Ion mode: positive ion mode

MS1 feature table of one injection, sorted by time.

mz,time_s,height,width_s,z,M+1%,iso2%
173.010,33,3.6e3,2,-,-,-
172.044,33,2.9e3,2,-,-,-
408.976,33,2.9e3,2,-,-,-
395.033,33,2.5e3,1,-,-,-
180.541,33,2.5e3,3,-,-,-
249.046,33,2.5e3,2,-,-,-
248.939,33,2.4e3,2,-,-,-
211.038,33,2.3e3,2,-,-,-
180.033,33,2.2e3,2,-,-,-
203.519,33,2.1e3,2,-,-,-
177.025,33,2.1e3,5,-,-,-
146.995,33,2.0e3,2,-,-,-
505.007,33,1.9e3,1,1,33,-
178.986,33,1.9e3,2,-,-,-
302.969,34,1.2e4,3,1,9,-
158.504,34,6.8e3,2,-,-,-
399.003,34,2.0e3,2,-,-,-
411.009,34,1.9e3,2,-,-,-
139.017,34,1.4e4,8,-,-,-
204.380,34,1.5e4,2,-,-,-
360.976,34,5.2e3,3,-,-,-
280.993,34,4.3e3,2,-,-,-
144.101,34,3.5e3,3,-,-,-
405.001,34,3.1e3,2,-,-,-
441.109,34,3.0e3,3,1,20,-
412.936,34,1.9e3,3,-,-,-
259.012,34,1.3e4,3,-,-,-
314.970,34,5.6e3,2,-,-,-
178.502,34,3.1e3,3,-,-,-
187.507,34,2.6e3,2,-,-,-
116.012,34,2.2e3,2,-,-,-
150.057,35,1.4e4,2,-,-,-
394.960,35,2.9e3,3,-,-,-
312.005,35,2.5e3,3,-,-,-
375.004,35,2.0e3,4,-,-,-
378.988,35,3.7e3,3,-,-,-
328.969,35,3.1e3,3,2,25,-
492.928,35,2.5e3,4,-,-,-
355.996,35,1.9e3,3,-,-,-
432.999,35,1.6e4,2,1,19,-
470.944,35,1.6e4,3,-,-,-
145.014,35,1.5e4,2,-,-,-
252.003,35,9.9e3,3,-,-,-
242.999,35,9.5e3,2,2,18,-
558.959,35,9.0e3,3,1,17,-
354.001,35,8.3e3,2,2,23,-
542.988,35,7.7e3,3,1,20,-
122.011,35,7.6e3,2,-,-,-
706.996,35,7.5e3,2,1,21,-
357.004,35,7.2e3,3,-,-,-
454.972,35,7.1e3,3,1,21,20
354.966,35,6.6e3,3,-,-,-
308.089,35,6.5e3,3,-,-,-
319.049,35,6.4e3,2,1,26,-
233.993,35,5.7e3,2,-,-,-
656.927,35,5.6e3,3,1,20,12
136.010,35,5.6e3,2,-,-,-
332.989,35,5.4e3,2,-,-,-
243.989,35,4.6e3,2,-,-,-
306.004,35,4.5e3,2,-,-,-
744.943,35,4.4e3,2,1,30,-
346.011,35,4.2e3,2,2,37,-
691.019,35,4.1e3,3,1,35,23
640.952,35,3.6e3,2,1,30,27
535.977,35,3.6e3,2,-,-,-
378.992,35,3.6e3,3,-,-,-
235.009,35,3.6e3,2,-,-,-
728.970,35,3.4e3,3,-,-,-
446.993,35,3.3e3,2,2,28,-
439.004,35,2.9e3,2,1,34,-
309.995,35,2.8e3,2,-,-,-
326.971,35,2.7e3,3,-,-,-
418.976,35,2.5e3,4,-,-,-
199.006,35,2.4e3,3,-,-,-
166.033,35,2.4e3,2,-,-,-
574.930,35,2.3e3,3,-,-,-
283.031,35,2.2e3,2,-,-,-
400.969,35,2.1e3,3,-,-,-
253.066,35,2.1e3,3,-,-,-
271.994,35,2.0e3,2,-,-,-
241.976,35,1.9e3,6,-,-,-
197.984,35,1.9e3,3,-,-,-
200.021,36,1.5e4,4,-,-,-
320.989,36,1.3e4,3,-,-,-
110.034,36,1.2e4,1,-,-,-
193.004,36,9.3e3,6,-,-,-
284.962,36,8.9e3,3,-,-,-
493.039,36,8.8e3,2,1,23,16
210.007,36,8.7e3,3,-,-,-
168.979,36,7.8e3,2,-,-,-
271.009,36,7.7e3,2,-,-,-
339.000,36,7.0e3,3,-,-,-
536.984,36,6.8e3,2,1,19,-
214.984,36,6.6e3,3,-,-,-
225.978,36,6.4e3,4,-,-,-
420.998,36,6.2e3,2,-,-,-
324.040,36,5.2e3,3,-,-,-
390.984,36,4.5e3,3,-,-,-
307.050,36,4.1e3,1,-,-,-
345.004,36,4.0e3,4,-,-,-
527.015,36,3.9e3,2,-,-,-
524.990,36,3.7e3,2,-,-,-
267.006,36,3.6e3,2,-,-,-
289.042,36,3.5e3,1,-,-,-
212.040,36,3.4e3,3,-,-,-
230.051,36,3.2e3,3,-,-,-
606.982,36,3.2e3,2,-,-,-
279.982,36,3.0e3,3,-,-,-
440.993,36,3.0e3,1,-,-,-
694.996,36,2.9e3,2,-,-,-
442.978,36,2.6e3,3,-,-,-
388.947,36,2.5e3,3,-,-,-
416.026,36,2.4e3,2,-,-,-
198.498,36,2.4e3,3,-,-,-
340.013,36,2.1e3,2,-,-,-
486.922,36,2.1e3,3,-,-,-
207.503,36,2.1e3,3,-,-,-
159.516,36,2.0e3,2,-,-,-
295.064,36,8.9e3,3,-,-,-
114.512,36,6.3e3,3,-,-,-
217.017,36,5.7e3,3,-,-,-
205.019,36,5.2e3,3,-,-,-
123.517,36,3.7e3,3,-,-,-
184.043,36,3.4e3,2,-,-,-
120.018,36,3.2e3,2,-,-,-
410.021,36,3.1e3,2,-,-,-
402.994,36,2.8e3,3,1,25,-
400.074,36,2.7e3,4,-,-,-
442.983,36,2.7e3,2,-,-,-
117.518,36,2.6e3,3,-,-,-
459.065,36,2.6e3,2,-,-,-
418.983,36,2.5e3,3,-,-,-
409.001,36,2.5e3,2,-,-,-
342.003,36,2.2e3,2,2,40,-
208.972,36,2.0e3,3,-,-,-
200.539,36,2.0e3,4,-,-,-
232.996,36,1.1e4,4,-,-,-
432.011,36,1.9e3,3,-,-,-
248.149,37,6.8e3,3,-,-,-
272.967,37,2.4e3,2,-,-,-
268.006,37,2.0e3,4,-,-,-
329.981,37,4.5e3,3,-,-,-
237.989,37,4.1e3,3,-,-,-
302.969,37,1.9e3,2,-,-,-
270.942,37,4.8e3,2,-,-,-
172.007,37,2.9e3,2,-,-,-
311.969,37,2.6e3,2,-,-,-
203.222,38,2.3e3,5,-,-,-
258.943,38,4.4e3,7,-,-,-
229.152,39,6.1e3,4,-,-,-
317.981,39,2.4e3,8,1,18,-
218.977,39,2.6e3,2,-,-,-
130.015,39,3.0e3,9,-,-,-
195.965,40,6.6e3,13,-,-,-
194.150,40,4.4e3,4,-,-,-
282.119,40,6.9e3,3,1,14,-
150.076,40,2.7e3,3,-,-,-
405.209,40,2.3e3,3,1,25,-
236.992,41,1.2e4,4,-,-,-
158.153,41,5.7e3,3,-,-,-
136.012,41,4.6e3,2,-,-,-
130.049,41,3.9e3,1,-,-,-
273.041,41,2.6e3,3,-,-,-
296.029,41,2.5e3,3,-,-,-
250.025,41,2.5e3,3,-,-,-
278.020,41,2.2e3,5,-,-,-
173.929,41,1.9e3,19,-,-,-
348.069,41,1.1e4,4,1,10,-
112.977,41,3.7e3,12,-,-,-
320.945,41,3.1e3,3,-,-,-
232.010,41,2.3e3,3,-,-,-
290.134,42,3.4e3,4,-,-,-
241.156,42,3.8e3,3,-,-,-
216.083,43,2.6e3,4,-,-,-
218.974,43,3.3e3,7,-,-,-
239.962,43,3.2e3,3,-,-,-
182.984,43,3.1e3,15,-,-,-
271.916,43,2.1e3,4,-,-,-
239.966,44,3.0e3,6,-,-,-
183.999,44,2.6e3,4,-,-,-
263.928,44,2.8e3,14,-,-,-
281.086,44,9.8e3,5,1,12,-
272.933,44,3.6e3,10,-,-,-
174.993,44,3.3e3,8,-,-,-
297.056,44,2.5e3,5,-,-,-
248.149,45,9.0e3,5,1,13,-
132.903,45,1.9e3,10,-,-,-
255.942,45,8.1e3,8,-,-,-
255.000,45,4.4e3,4,-,-,-
216.089,45,2.8e3,3,-,-,-
279.907,45,2.4e3,13,-,-,-
231.907,45,3.0e3,18,-,-,-
282.903,46,2.2e3,4,-,-,-
159.968,46,1.5e4,89,-,-,-
261.898,46,1.9e3,13,-,-,-
325.919,46,2.8e3,19,1,23,-
274.965,47,3.9e3,14,-,-,-
112.006,47,2.7e3,75,-,-,-
255.945,47,8.1e3,2,-,-,-
357.076,47,3.2e3,14,-,-,-
